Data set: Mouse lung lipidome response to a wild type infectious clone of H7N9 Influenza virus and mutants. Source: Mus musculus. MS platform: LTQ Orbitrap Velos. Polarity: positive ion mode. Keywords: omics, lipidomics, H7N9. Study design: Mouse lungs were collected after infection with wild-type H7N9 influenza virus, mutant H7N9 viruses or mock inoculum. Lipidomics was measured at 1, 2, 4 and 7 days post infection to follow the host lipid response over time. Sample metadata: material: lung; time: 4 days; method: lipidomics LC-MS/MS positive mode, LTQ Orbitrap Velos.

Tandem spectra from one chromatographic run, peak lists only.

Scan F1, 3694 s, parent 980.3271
430.178(3)  603.586(3)  729.529(4)  776.897(5)  833.716(4)  835.709(100)  847.521(3)  894.650(5)  904.360(13)  907.766(4)  922.742(5)  939.932(5)  949.635(5)  963.358(9)

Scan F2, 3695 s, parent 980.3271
251.060(8)  281.104(38)  341.133(24)  355.101(10)  403.289(20)  429.112(35)  503.082(28)  504.215(12)  508.420(8)  533.311(10)  596.766(13)  600.600(41)  652.713(11)  771.681(11)  791.839(10)  796.389(16)  811.858(9)  818.777(15)  835.699(34)  836.807(10)  840.751(11)  865.881(14)  867.004(25)  874.693(10)  893.624(10)  895.545(11)  902.758(11)  903.384(100)  907.792(12)  921.824(11)  922.964(10)  934.928(12)  936.691(9)  938.970(10)  962.381(16)  963.094(30)

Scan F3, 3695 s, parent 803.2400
183.997(100)  185.025(6)  414.320(4)  661.645(14)  662.579(7)  678.703(4)  679.663(8)  742.944(3)  743.681(7)  744.628(6)  759.562(54)  760.665(31)  784.753(7)

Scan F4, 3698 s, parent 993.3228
318.309(12)  386.283(12)  415.428(15)  499.403(15)  505.607(13)  509.283(15)  630.620(12)  648.844(17)  685.803(13)  686.736(20)  723.479(14)  735.678(12)  737.878(14)  765.942(13)  786.116(23)  810.760(14)  811.809(31)  829.827(28)  833.813(14)  840.808(16)  851.979(13)  869.974(18)  879.834(32)  891.428(22)  910.004(12)  911.881(12)  912.933(19)  916.748(12)  932.925(29)  933.973(72)  935.717(12)  949.986(21)  951.753(25)  975.076(100)  975.876(83)  977.107(23)

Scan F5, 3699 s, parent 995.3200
281.198(13)  385.374(17)  557.552(20)  579.757(23)  660.626(13)  661.753(16)  697.558(13)  708.740(12)  709.504(12)  710.485(17)  733.537(17)  738.804(17)  754.560(22)  785.717(24)  809.868(24)  833.666(29)  835.825(19)  840.830(15)  841.600(13)  846.729(17)  860.294(30)  871.830(12)  879.804(17)  883.749(13)  884.653(15)  907.873(26)  915.240(12)  918.966(16)  921.619(30)  924.914(18)  939.826(19)  950.672(16)  951.852(34)  960.109(25)  977.206(100)  977.889(77)

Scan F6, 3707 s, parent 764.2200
184.013(100)  184.992(19)  283.018(8)  284.084(5)  284.982(3)  433.068(4)  505.171(3)  506.153(4)  507.117(9)  508.147(5)  509.097(5)  664.544(3)

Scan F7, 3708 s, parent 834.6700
446.444(3)  649.639(4)  652.702(5)  747.547(5)  774.630(9)  775.676(10)  776.661(100)

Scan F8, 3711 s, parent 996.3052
280.828(3)  341.071(4)  342.078(5)  355.110(6)  356.144(6)  371.118(14)  372.126(4)  429.077(6)  430.053(3)  445.170(10)  446.161(5)  809.836(6)  813.769(5)  814.797(5)  835.760(100)  836.974(4)  883.765(3)  936.014(3)  936.950(4)  937.770(5)  954.109(4)  979.072(9)  979.999(14)

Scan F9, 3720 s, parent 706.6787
184.033(100)  407.349(24)  409.415(19)  453.273(4)  454.437(4)  565.748(10)  579.427(20)  580.420(97)  601.567(27)  630.706(4)  648.657(7)  661.694(4)  671.705(4)  688.734(11)  689.698(26)

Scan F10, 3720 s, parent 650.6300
594.395(6)  605.473(6)  614.531(3)  632.648(100)  633.683(4)

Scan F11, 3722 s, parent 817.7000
124.999(4)  184.072(100)  185.076(22)  186.077(10)

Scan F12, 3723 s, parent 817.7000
184.007(100)  184.996(24)  186.000(12)  757.757(5)  798.755(9)  799.839(15)
